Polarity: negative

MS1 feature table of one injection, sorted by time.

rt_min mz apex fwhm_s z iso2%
6.63 146.937 1.0e1 8 - -
6.65 401.814 8.1e0 9 - -
6.65 112.985 6.1e0 12 - -
6.67 190.888 1.3e1 8 - -
6.68 102.944 1.4e1 7 - -
6.70 446.133 2.2e1 6 - -
6.70 893.190 1.1e1 7 - -
6.72 848.174 2.0e1 7 - -
6.72 907.178 1.4e1 7 - -
6.72 937.147 1.1e1 7 - -
6.72 480.675 3.0e0 9 - -
6.73 521.161 2.3e1 8 - -
6.73 390.125 1.9e1 7 - -
6.73 792.271 1.6e1 9 - -
6.73 988.062 1.0e1 5 1 -
6.73 114.933 4.1e0 7 - -
6.75 884.164 1.8e1 7 - -
6.75 827.227 1.6e1 7 - -
6.80 652.122 2.1e1 8 - -
6.80 270.868 1.4e1 9 - -
6.82 702.128 1.9e1 6 - -
6.82 103.919 6.1e0 9 - -
6.84 446.127 2.0e1 7 - -
6.84 310.777 8.1e0 11 - -
6.84 101.969 7.1e0 20 - -
6.85 525.255 2.4e1 10 - -
6.85 140.900 1.8e1 36 - -
6.85 216.827 8.1e0 15 - -
6.85 580.168 6.1e0 9 - -
6.87 148.901 2.0e1 5 - -
6.87 163.887 9.1e0 12 - -
6.87 526.252 8.1e0 8 - -
6.89 270.859 1.0e1 6 1 -
6.89 258.819 6.1e0 9 - -
6.90 145.894 1.4e1 6 - -
6.90 260.823 1.1e1 7 - -
6.94 670.106 1.0e1 9 - -
6.96 178.843 1.5e1 33 - -
6.97 100.932 1.3e1 30 - -
6.97 102.946 1.2e1 9 - -
